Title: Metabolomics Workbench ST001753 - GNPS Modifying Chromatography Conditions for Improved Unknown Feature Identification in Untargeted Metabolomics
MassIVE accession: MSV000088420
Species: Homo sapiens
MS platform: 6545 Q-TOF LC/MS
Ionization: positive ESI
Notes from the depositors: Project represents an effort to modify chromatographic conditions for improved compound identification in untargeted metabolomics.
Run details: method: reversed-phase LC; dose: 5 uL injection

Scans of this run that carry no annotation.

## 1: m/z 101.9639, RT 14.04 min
{57.9336, 13}
{58.0652, 74}
{58.0895, 3}
{69.9827, 46}
{72.0789, 14}
{72.9367, 100}
{84.9385, 29}

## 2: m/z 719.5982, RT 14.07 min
{60.0803, 4}
{71.0720, 4}
{71.0867, 4}
{184.0725, 100}
{185.0777, 15}
{309.2904, 2}
{413.2138, 3}

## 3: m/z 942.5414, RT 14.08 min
{182.1577, 5}
{501.3525, 6}
{555.2480, 4}
{617.7162, 5}
{623.5049, 3}
{633.4656, 2}
{788.5453, 3}
{806.5665, 100}
{807.5674, 12}
{808.7409, 2}
{832.5579, 3}
{874.5494, 18}
{875.5552, 7}
{925.9101, 3}

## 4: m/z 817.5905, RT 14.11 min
{71.0718, 6}
{184.0727, 83}
{185.0759, 9}
{635.5001, 12}
{649.9319, 8}
{753.5841, 10}
{758.5170, 7}
{759.4904, 36}
{794.0341, 8}
{794.5341, 5}
{806.5656, 33}
{812.5015, 8}
{813.5239, 6}
{817.5872, 100}

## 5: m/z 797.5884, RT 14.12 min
{86.0975, 3}
{184.0730, 87}
{185.0767, 14}
{764.5581, 3}
{797.5873, 100}

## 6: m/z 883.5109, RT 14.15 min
{86.0968, 4}
{325.0005, 100}
{326.0013, 5}
{506.3563, 3}
{602.5208, 3}
{614.2545, 4}
{710.9421, 4}
{753.5762, 4}
{807.5610, 5}
{808.5591, 3}
{815.5700, 41}
{816.5834, 5}
{856.5729, 5}
{883.5054, 29}

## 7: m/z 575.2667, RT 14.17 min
{86.0954, 6}
{219.9229, 13}
{229.9793, 5}
{250.9942, 15}
{273.9560, 9}
{278.9921, 72}
{279.9942, 8}
{293.9559, 8}
{298.9968, 5}
{300.0561, 4}
{362.0705, 6}
{428.1624, 6}
{502.4291, 7}
{575.2701, 100}

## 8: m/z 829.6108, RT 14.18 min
{86.0958, 9}
{184.0714, 42}
{275.9684, 16}
{504.3369, 15}
{647.4933, 16}
{647.5617, 10}
{701.9065, 17}
{756.5450, 10}
{757.5516, 10}
{770.5408, 9}
{771.4851, 28}
{790.5791, 22}
{791.5609, 9}
{829.6131, 100}

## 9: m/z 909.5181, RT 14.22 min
{281.0093, 5}
{325.0009, 100}
{325.9978, 3}
{577.2784, 8}
{824.5339, 3}
{835.5054, 3}
{841.5922, 19}
{842.6034, 2}
{861.5775, 2}
{909.5167, 51}

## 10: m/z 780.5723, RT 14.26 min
{86.0962, 5}
{146.9798, 4}
{184.0721, 100}
{504.3405, 2}
{597.4884, 2}
{597.5356, 2}
{721.4770, 8}
{721.5281, 11}

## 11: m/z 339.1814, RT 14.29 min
{124.9886, 77}
{136.9892, 24}
{139.0058, 40}
{151.0044, 22}
{151.1455, 32}
{155.0367, 30}
{156.9762, 21}
{170.9933, 26}
{181.0515, 51}
{185.0119, 100}
{195.0686, 28}
{207.0676, 21}
{227.0610, 24}
{249.1149, 27}

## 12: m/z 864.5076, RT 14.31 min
{243.9987, 7}
{287.9922, 20}
{342.2257, 8}
{439.1488, 4}
{479.3344, 14}
{504.3377, 10}
{553.2695, 4}
{554.2606, 6}
{562.2761, 6}
{782.5527, 5}
{798.5302, 6}
{818.5314, 4}
{819.4836, 4}
{864.5068, 100}
